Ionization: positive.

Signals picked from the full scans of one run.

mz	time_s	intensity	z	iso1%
148.085	574	3.6e5	-	-
155.043	574	2.8e5	-	-
198.053	574	2.2e5	-	-
400.080	574	2.1e5	-	-
267.097	574	2.0e5	-	-
272.171	574	1.6e5	-	-
170.096	574	1.3e5	-	-
230.140	574	1.2e5	-	-
387.139	574	1.2e5	-	-
276.195	574	1.1e5	-	-
333.176	574	1.0e5	-	-
172.116	574	1.0e5	-	-
338.119	575	3.6e5	-	-
425.044	575	2.3e5	-	-
148.048	575	2.1e5	-	-
148.041	575	2.0e5	-	-
165.113	575	1.2e5	-	-
433.331	575	1.2e5	-	-
148.051	577	4.8e5	-	-
170.043	577	2.6e5	-	-
107.065	577	1.7e5	-	-
368.090	578	5.3e5	-	-
399.129	578	5.3e5	-	-
71.072	578	2.8e5	-	-
421.110	578	2.4e5	-	-
80.973	578	2.0e5	-	-
172.133	578	1.8e5	-	-
149.023	580	4.4e5	-	-
184.040	580	3.2e5	-	-
132.102	580	1.9e5	-	-
103.058	581	4.7e5	-	-
85.028	581	4.3e5	-	-
551.157	581	2.9e5	-	-
184.045	581	2.5e5	-	-
89.055	581	1.4e5	-	-
74.023	581	1.1e5	-	-
183.808	583	4.0e5	-	-
378.123	583	3.4e5	-	-
353.108	583	3.2e5	-	-
115.050	583	3.2e5	-	-
390.124	583	2.8e5	-	-
166.062	583	2.2e5	-	-
166.026	583	2.0e5	-	-
176.103	583	1.9e5	-	-
159.076	583	1.6e5	-	-
446.068	583	1.5e5	-	-
71.073	584	4.4e5	-	-
131.056	584	2.4e5	-	-
183.811	586	3.9e5	-	-
122.096	587	4.0e5	-	-
184.338	587	3.8e5	-	-
207.059	587	3.0e5	-	-
733.270	587	2.5e5	-	-
146.165	587	2.1e5	-	-
91.783	587	1.5e5	-	-
405.095	587	1.2e5	-	-
313.143	587	1.1e5	-	-
113.107	589	1.6e5	-	-
101.060	589	1.1e5	-	-
480.653	590	2.5e5	-	-
420.331	590	2.1e5	-	-
184.144	592	2.4e5	-	-
173.201	592	1.4e5	-	-
664.115	592	1.0e5	-	-
176.055	593	2.0e5	-	-
396.094	593	1.9e5	-	-
102.128	593	1.9e5	-	-
336.139	593	1.4e5	-	-
220.082	593	1.4e5	-	-
92.046	593	1.3e5	-	-
120.102	593	9.0e4	-	-
90.055	593	8.9e4	-	-
189.196	595	2.8e5	-	-
536.165	595	1.3e5	-	-
345.105	595	1.3e5	-	-
573.139	595	1.2e5	-	-
230.991	595	8.9e4	-	-
184.129	595	8.8e4	-	-
172.080	595	8.6e4	-	-
298.038	595	8.1e4	-	-
390.072	595	6.2e4	-	-
284.032	596	1.2e5	-	-
90.091	596	1.1e5	-	-
81.045	596	9.9e4	-	-
507.112	596	7.9e4	-	-
149.077	597	4.2e5	-	-
116.034	597	4.0e5	-	-
264.047	597	2.1e5	-	-
74.023	597	1.8e5	-	-
264.090	597	1.7e5	-	-
132.102	597	1.0e5	-	-
285.068	597	8.6e4	-	-
285.119	597	6.6e4	-	-
113.071	597	5.5e4	-	-
383.038	597	5.3e4	-	-
157.061	599	9.5e4	-	-
561.134	599	9.1e4	-	-
827.153	599	9.0e4	-	-
280.102	599	8.8e4	-	-
277.150	599	5.1e4	-	-
